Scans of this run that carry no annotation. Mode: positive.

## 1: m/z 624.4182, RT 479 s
strong (>30%): 622.0285
medium (5-30%): 540.0054 477.9915
weak (<5%): 558.0154 475.9958 455.9848

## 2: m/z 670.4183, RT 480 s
strong (>30%): 670.4224 634.9025 634.4053
medium (5-30%): 668.9128 668.4034 667.9181 667.4929 667.4027 635.9058 635.4099 635.2565 610.7349 610.0264 467.0242 413.1800 407.2573 347.1689 327.2264 292.9780 240.9531 131.0697 115.0724

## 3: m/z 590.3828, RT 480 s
strong (>30%): 590.3801
medium (5-30%): 561.3504 555.3759 554.9621 554.8749 554.3705 533.0211 532.6841 490.7137 344.0695 323.8763 319.2598 317.2011 317.1918 238.1317 233.1697 225.0570 137.1047 131.0739 117.0922 108.0849 97.0680

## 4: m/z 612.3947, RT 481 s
strong (>30%): 612.3950
medium (5-30%): 583.3939
weak (<5%): 584.8958 584.3948 583.8973 579.3717 552.0182 455.2895 447.2517 390.2189 389.2477 389.2140 381.1521 371.7181 339.1978 332.1720 331.1676 301.1390 285.1608 175.1407 161.1405 99.0268

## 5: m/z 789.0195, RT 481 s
strong (>30%): 789.0201
medium (5-30%): 699.9788 699.4761 175.1326
weak (<5%): 786.0111 785.5078 780.7809 755.4488 700.4734 566.3066 379.2024 291.0861 274.3055 255.1550 203.1301 157.1282 157.1033 134.0886 133.0891 117.0900 99.0802 95.0826

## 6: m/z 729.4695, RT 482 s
strong (>30%): 729.4674
medium (5-30%): 175.1323 108.0843
weak (<5%): 726.5293 701.4638 700.9666 694.4611 693.9554 681.4710 672.7341 605.9049 545.5517 535.3116 402.8568 306.2756 233.1791 165.0885 164.9200 157.1056 145.1071 137.1026 101.0969

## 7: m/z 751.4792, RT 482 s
strong (>30%): 751.4799
weak (<5%): 749.4286 748.4902 723.9619 722.9863 722.4685 715.9579 618.2593 551.2927 506.3781 375.2064 345.2399 325.2161 302.1374 197.1087 186.1278 175.1314 160.0495 137.1049 105.0709 87.0422 81.0728

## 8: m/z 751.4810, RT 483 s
strong (>30%): 751.4798
medium (5-30%): 117.0920
weak (<5%): 749.4821 723.4758 722.9746 722.4719 683.1175 505.3366 389.2523 378.2432 377.1743 319.1395 291.2219 285.1576 241.0122 213.0429 205.0757 204.1515 175.1332 133.0882 131.0650 108.0886

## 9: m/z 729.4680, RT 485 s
strong (>30%): 729.4666
weak (<5%): 726.5054 726.4551 700.4678 693.4460 653.4003 623.3804 447.2964 391.1874 390.1976 389.2452 343.2187 335.1860 333.1532 325.2113 233.1744 175.1330 157.1025 133.0814 131.0695 117.0886 115.0746

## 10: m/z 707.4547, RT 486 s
strong (>30%): 707.4540
weak (<5%): 705.4522 695.4100 679.4553 678.9577 678.4481 637.3741 609.3923 488.3257 487.3224 371.2367 347.1700 289.1262 186.1250 175.1341 157.1198 117.0898 115.0725 108.0841 103.0376 99.0777 87.0424

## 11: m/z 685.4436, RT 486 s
strong (>30%): 685.4417
weak (<5%): 656.9438 656.4327 563.3627 535.2944 505.3393 477.2759 447.2970 419.2146 361.1852 325.2112 303.1344 293.2130 233.1748 186.1250 175.1371 133.0844 117.0906 115.0765 103.0389 101.0979 87.0427

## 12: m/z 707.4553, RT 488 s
strong (>30%): 707.4547
weak (<5%): 704.7885 704.4531 695.8204 679.4626 678.9443 678.4518 637.3762 579.3327 506.3375 469.9202 463.2466 405.2192 371.2350 347.1693 319.3879 250.1172 233.1785 175.1294 157.1031 117.0923 99.0809

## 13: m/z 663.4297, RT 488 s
strong (>30%): 663.4284
weak (<5%): 661.4642 635.4312 634.9282 634.4212 627.9142 627.4186 607.3619 583.4169 415.2322 375.1993 371.2458 351.2489 347.2651 337.2694 325.2045 175.1338 157.1192 139.0734 117.0918 115.0732 103.0392

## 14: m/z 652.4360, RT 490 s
strong (>30%): 549.3243 337.2692 117.0900 103.0394
medium (5-30%): 620.4020 619.4000 607.3710 596.0520 550.3246 492.2854 491.2806 448.2981 433.2779 433.2413 415.2285 375.1997 338.2754 317.1553 259.1116 233.1759 175.1324 161.0825

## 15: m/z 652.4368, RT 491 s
strong (>30%): 619.4019 608.3519 607.3732 596.0460 550.3306 549.3264 491.2823 434.2442 433.2402 375.1978 357.1905 338.2881 337.2685 299.1491 216.1647 175.1327 173.1382 133.0845 117.0912 115.0766 103.0393 101.0968

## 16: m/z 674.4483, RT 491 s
strong (>30%): 671.4142 670.9146 637.4022 616.0772 594.3483 535.3035 419.2241 396.0862 363.1540 362.2318 361.1846 327.2038 233.1759 186.1199 179.1137 178.1067 165.0859 157.1206 117.0916 115.0746 103.0389 99.0827

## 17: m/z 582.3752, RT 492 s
strong (>30%): 582.3752
medium (5-30%): 580.3445 565.0107 563.3666 553.3377 542.3418 522.6647 505.3340 484.7783 437.2281 390.2560 313.2017 301.1395 299.1453 273.1695 203.1272 188.1046 186.1277 175.1275 174.0864 117.0914 115.0754

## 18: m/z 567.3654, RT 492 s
strong (>30%): 567.3641
medium (5-30%): 564.6752 562.3300 553.3177 516.2988 513.0201 505.3361 495.2808 462.7958 437.2489 345.1917 327.2338 324.1664 289.1728 270.0647 250.0575 223.1413 161.0042 158.9644 116.9361 115.0754 102.0686

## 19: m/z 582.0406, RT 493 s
strong (>30%): 582.0381 579.3513 563.3758
medium (5-30%): 580.3677 579.9648 579.0173 522.6874 505.3181 430.8295 410.2720 403.2298 373.2410 371.2542 367.0680 331.2047 317.1607 301.1343 300.8927 210.1223 175.1319 131.0739 97.0622

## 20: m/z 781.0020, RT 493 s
strong (>30%): 781.0014
medium (5-30%): 752.4897 752.0022 175.1347
weak (<5%): 778.9849 778.5428 777.9822 777.8114 772.7854 734.6717 723.9828 552.3057 512.7545 373.2251 332.1971 233.1774 228.9816 177.1159 158.1314 115.0775 108.0846 103.0369

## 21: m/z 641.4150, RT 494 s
strong (>30%): 641.4152
medium (5-30%): 612.9161 612.4109
weak (<5%): 613.9199 586.0418 581.3815 574.3842 506.2934 429.2943 389.2466 389.2076 337.2689 332.1762 331.2113 331.1839 313.1927 273.1609 255.1597 198.9893 175.1364 117.0898 99.0814

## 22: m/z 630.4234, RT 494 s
strong (>30%): 627.4310 621.3819 619.4065 571.6847 571.3642 563.3398 555.8782 506.3083 505.3022 487.3099 448.2612 447.2565 446.2404 389.2118 331.1678 255.1507 233.1760 186.1077 172.1118 157.1205 117.0902 117.0539

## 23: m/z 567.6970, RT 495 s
strong (>30%): 567.6962
medium (5-30%): 524.8441 520.3088 495.2603 390.8889 343.2223 341.2768 300.8823 295.2386 291.1640 262.9157 226.9508 196.0863 176.1305 175.1609 171.0598 158.9635 143.0620 117.0931 87.0447 63.0510 62.0338

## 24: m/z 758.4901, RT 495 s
strong (>30%): 758.4901
weak (<5%): 756.4634 739.4472 730.4743 729.4918 565.3162 449.2389 392.1955 390.2452 389.2538 367.2667 333.1475 314.2014 291.2176 235.1227 233.1778 179.1166 175.1342 157.1205 137.1067 117.0937 108.0867

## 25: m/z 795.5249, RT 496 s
strong (>30%): 795.5247
weak (<5%): 792.4870 791.9911 791.4919 751.4553 575.3932 563.6752 563.3733 479.2350 389.2549 367.2591 363.1653 349.1885 233.1805 186.1293 175.1342 166.0962 144.0783 117.0921 108.0842 99.0871 99.0447

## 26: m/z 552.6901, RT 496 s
strong (>30%): 550.3290 528.7277 505.3312 485.3633 423.2509 389.2493 322.2084 315.1853 290.1477 261.1012 233.0883 229.2708 227.1476 226.9709 205.0929 201.1660 173.0921 161.1407 142.9367 133.0870 117.0901 100.0225

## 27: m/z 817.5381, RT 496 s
strong (>30%): 817.5341
medium (5-30%): 780.4969
weak (<5%): 815.5480 814.0114 799.4897 796.9906 788.9016 782.5125 772.5184 747.4670 640.7237 621.4623 613.4205 543.1274 513.9940 351.2501 238.1322 188.1240 186.1214 132.0729 131.0673 89.0613

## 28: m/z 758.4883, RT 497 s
strong (>30%): 758.4878
weak (<5%): 756.4191 730.9822 730.4887 729.9752 707.4651 623.3532 507.2737 479.2752 449.2414 391.1942 389.2500 255.1601 235.1129 175.1340 162.1238 158.0691 157.1041 117.0904 115.0780 103.0410 86.0959

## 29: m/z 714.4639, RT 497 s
strong (>30%): 714.4627
weak (<5%): 712.7717 712.4454 711.4238 685.9650 685.4570 678.4459 594.3517 477.2722 397.2324 389.2641 373.2375 361.1858 303.1455 291.2144 186.1209 175.1333 157.1234 117.0894 108.0872 103.0405 88.0473

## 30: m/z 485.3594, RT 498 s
strong (>30%): 485.3585
medium (5-30%): 401.2068 373.2222 359.7846 357.2664 340.2166 334.8732 331.2127 327.2162 303.1323 255.1605 248.2159 235.0956 227.1145 219.1388 217.1247 213.0140 208.0586 201.1349 160.1202 103.0754 93.0677

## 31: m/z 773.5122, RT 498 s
strong (>30%): 773.5125
weak (<5%): 771.4886 770.5076 770.4771 770.4336 769.9871 769.9723 769.4857 768.6912 744.4957 736.9794 736.4631 653.4125 447.2877 430.3019 421.2419 233.1764 232.7363 175.1362 164.0940 117.0897 103.0370

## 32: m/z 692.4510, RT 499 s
strong (>30%): 692.4490
weak (<5%): 690.4554 678.0967 668.4161 664.4472 663.9450 663.4390 549.3218 447.2938 389.2540 375.1931 317.1581 314.1935 233.1740 225.1086 216.1736 175.1340 157.1241 117.0902 108.0847 99.0788 87.0455

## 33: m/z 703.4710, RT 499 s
strong (>30%): 659.2785 652.3934 651.3946 593.3508 535.3040 478.2683 477.2664 447.2963 420.2290 419.2248 389.2516 361.1828 313.2028 233.1723 205.1041 177.1141 175.1339 157.1211 147.0646 117.0908 103.0382
medium (5-30%): 99.0821

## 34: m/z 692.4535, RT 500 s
strong (>30%): 692.4523
weak (<5%): 690.9165 689.4583 684.5594 664.4498 663.9473 663.4465 630.7419 621.4092 563.3709 491.2940 447.2858 433.2397 427.8572 389.2423 375.2025 331.2083 313.1972 157.1200 117.0911 115.0747 108.0853

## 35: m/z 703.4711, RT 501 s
strong (>30%): 701.4821 700.4474 652.4065 651.3972 645.0833 644.7619 593.3524 535.3055 477.2691 419.2257 389.2490 361.1862 255.1537 195.1259 186.1256 147.0658 117.0921 115.0766 103.0376
medium (5-30%): 659.2900 420.2308 100.0843

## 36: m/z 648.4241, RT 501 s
strong (>30%): 648.4232 612.9142 612.4119
medium (5-30%): 646.4717 646.4291 646.0785 645.7442 645.4726 645.0662 613.9265 613.4179 612.6004 591.0609 586.3822 586.0566 389.2547 240.9203 117.0924
weak (<5%): 587.0598 412.2491 335.2654 117.0505

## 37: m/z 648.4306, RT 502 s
strong (>30%): 648.4282 646.4799 645.4719 612.9150 612.4142
medium (5-30%): 640.0846 627.4600 625.4180 613.4167 609.3354 591.3936 587.0640 586.0497 484.2883 446.2192 333.2083 325.2141 321.2459 301.2194 264.1767 115.0786 112.9981

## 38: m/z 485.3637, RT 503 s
strong (>30%): 485.3637
medium (5-30%): 483.3809 482.3836
weak (<5%): 483.2827 464.3562 411.2629 407.1791 345.2226 344.1541 327.2244 322.9071 303.7975 254.1125 228.2279 210.0896 191.0351 155.0928 150.1345 147.0112 137.0595 133.0673 121.0661

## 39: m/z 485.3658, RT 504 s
strong (>30%): 485.3646
medium (5-30%): 483.3830
weak (<5%): 482.2818 468.2470 466.3046 433.8234 350.2598 349.1817 255.8021 253.0813 245.0499 233.0775 232.1237 230.0506 213.1093 212.1411 202.0997 200.2135 174.0729 159.0698 158.9770 140.0693

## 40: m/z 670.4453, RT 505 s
strong (>30%): 670.4463
medium (5-30%): 641.4404
weak (<5%): 668.4292 667.4235 663.0492 642.4373 641.9471 632.4312 610.1194 535.3434 447.2964 447.2704 389.2553 365.2362 361.2258 347.2074 343.2073 331.1782 235.1324 233.1795 133.0863 117.0905

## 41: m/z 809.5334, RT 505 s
strong (>30%): 809.5352
weak (<5%): 807.5659 807.0429 802.5333 780.5397 581.3627 523.3091 498.3474 389.2595 301.3199 291.2310 274.1877 253.1420 186.1285 180.0861 175.1344 158.0813 117.0923 115.0781 108.0852 103.0410 99.0802

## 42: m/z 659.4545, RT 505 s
strong (>30%): 659.4515 657.4816 623.3962 621.3917 564.3548 563.3489 505.2998 447.2647 419.2427 390.2217 389.2586 389.2206 351.2101 233.1440 186.1259 175.1351 133.0875 117.0563
medium (5-30%): 404.2349 313.1698 291.1835 177.1172

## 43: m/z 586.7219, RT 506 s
strong (>30%): 586.7189
medium (5-30%): 584.8979 584.3828 584.0317 563.3713 558.0251 532.0494 481.2623 420.5003 390.2504 389.2482 387.2386 375.7588 349.1937 308.1878 281.1640 273.1840 255.1610 210.1183 175.1389 117.0940 79.0639

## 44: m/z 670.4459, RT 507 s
strong (>30%): 670.4457
medium (5-30%): 641.9412 641.4446
weak (<5%): 667.4312 642.4402 633.4293 621.4005 615.4193 610.4034 610.0784 603.4064 514.3118 447.2638 432.2689 390.2278 389.2174 364.1617 332.1893 331.1776 274.1382 216.1416 117.0883

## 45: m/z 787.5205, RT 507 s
strong (>30%): 787.5202
weak (<5%): 759.0140 758.5247 740.4561 739.4482 653.4215 565.3396 449.2396 391.1972 389.2686 333.1612 313.2031 244.1737 233.1750 186.1277 175.1353 166.1278 157.1238 157.1099 137.1115 133.0887 117.0925

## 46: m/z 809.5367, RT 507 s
strong (>30%): 809.5363
medium (5-30%): 175.1342
weak (<5%): 808.0322 781.0267 780.5399 725.4299 581.3608 563.3782 454.0031 435.2280 425.1972 377.1842 331.2213 233.1733 186.1304 180.0906 157.1055 156.1079 151.0664 117.0937 108.0834 89.0594

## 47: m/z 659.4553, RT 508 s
strong (>30%): 657.4677 656.9358 621.3849 609.4026 607.4023 505.3102 448.2661 447.2607 445.2731 445.2384 389.2591 389.2231 379.2891 313.1959 277.1417 255.1614 175.1367 167.1047 157.1271 117.0927 117.0570
medium (5-30%): 344.6910

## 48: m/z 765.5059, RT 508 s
strong (>30%): 765.5054
weak (<5%): 763.8906 753.4670 737.0060 637.3873 579.3337 505.3315 456.2749 447.2914 406.2256 389.2555 331.2113 309.2327 289.1294 175.1337 158.0833 137.1120 133.0883 117.0919 115.0779 108.0836 103.0410

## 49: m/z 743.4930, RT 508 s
strong (>30%): 743.4924
weak (<5%): 741.9876 740.4592 714.9729 714.4915 683.7899 683.4462 650.1086 593.3698 535.3172 425.3073 389.2539 361.1844 255.1587 233.1749 175.1329 157.1232 137.1134 117.0919 108.0847 103.0400 99.0806

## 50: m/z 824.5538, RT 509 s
strong (>30%): 824.5546
weak (<5%): 822.2655 821.5602 821.5113 821.0550 821.0161 820.5390 813.5305 791.4857 621.4412 407.2290 357.2814 255.1578 233.1745 202.0995 157.1282 144.0759 143.1088 137.1041 117.0924 101.0940 99.0803

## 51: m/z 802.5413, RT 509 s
strong (>30%): 802.5402
weak (<5%): 800.0170 799.5168 799.0126 798.5181 766.4907 765.5070 653.4092 535.3073 505.3275 493.2729 447.2921 421.2487 419.2239 389.2478 371.2371 291.2216 183.1387 175.1339 117.0909 108.0853 87.0475

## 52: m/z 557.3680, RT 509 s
strong (>30%): 557.3705 301.2115
medium (5-30%): 555.3526 532.6714 517.7377 483.3232 482.6940 424.2167 423.2811 418.2639 363.1620 299.1523 268.9191 192.1197 189.0514 177.8860 175.1354 166.0906 132.9897 102.0697 100.9881 89.0510

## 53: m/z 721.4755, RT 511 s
strong (>30%): 721.4750
weak (<5%): 719.4724 719.1160 693.4698 692.9672 692.4664 665.4407 664.4474 607.3636 434.2433 433.2402 376.2076 375.2024 331.2102 208.1171 186.1224 175.1319 144.0801 117.0910 115.0738 99.0831 87.0452

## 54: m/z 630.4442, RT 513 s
strong (>30%): 563.3754 506.3374 505.3380 447.2949 389.2520 331.2123 175.1332 117.0909
medium (5-30%): 622.4250 621.4233 619.4052 603.4097 564.3768 487.3302 477.2844 448.2945 445.2786 371.2401 313.2016 273.1627 233.1740 186.1180

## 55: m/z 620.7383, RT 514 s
strong (>30%): 620.7343 540.0074
medium (5-30%): 618.0486 566.3673 561.3518 558.0190 541.0084 477.9895 475.9954 455.9879 415.9769 413.9802 393.9720 331.9572 329.9585 292.9192 290.9204 270.9192 191.9569 142.9413 117.0931 115.0739

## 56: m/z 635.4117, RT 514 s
strong (>30%): 635.4093
medium (5-30%): 633.4640 633.3396 632.3680 613.6830 583.0258 577.3514 576.0504 569.3783 563.3712 562.3606 505.3430 487.3159 469.3105 410.2496 389.2566 329.2303 271.1221 262.0568 233.1755 161.1253 157.0991

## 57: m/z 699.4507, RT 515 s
strong (>30%): 699.4485
medium (5-30%): 670.9467
weak (<5%): 697.0646 696.8531 696.4098 670.4466 663.4195 661.4380 640.4215 640.0797 639.7504 618.3965 469.2826 447.2816 397.2346 393.2102 389.2135 331.1668 133.0840 117.0901 115.0747 108.0866

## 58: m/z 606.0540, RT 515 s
strong (>30%): 606.0528
medium (5-30%): 603.7001 603.4140 603.3746 586.6973 578.8635 563.3610 551.3596 527.2966 495.2803 447.2909 331.2056 327.2248 133.0836 117.0906 115.0753
weak (<5%): 462.2722 440.2345 411.2189 404.2355 313.1976 188.1095

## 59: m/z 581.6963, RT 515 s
strong (>30%): 581.6937
medium (5-30%): 579.3425 563.0319 562.3752 541.8295 506.3287 505.3342 451.2486 448.2819 447.2889 440.2637 429.2769 421.1988 391.8801 389.2438 327.2243 313.1955 308.1872 301.1382 117.0913 108.0887 88.9947

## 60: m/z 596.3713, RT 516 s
strong (>30%): 596.3711 433.2547
medium (5-30%): 584.3914 578.3613 577.0350 549.3428 505.3274 490.7931 490.2794 447.2852 438.7913 437.2283 429.2743 389.2469 375.2217 366.2094 363.1591 351.2201 313.1900 188.1012 117.0897 103.0389

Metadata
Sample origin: Mus musculus
MS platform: maXis
Run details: treatment: 6SL in drinking water; material: feces; method: C18 reverse phase, positive ESI LC-MS/MS; time: day of treatment: d3; treatment stage: Treatment
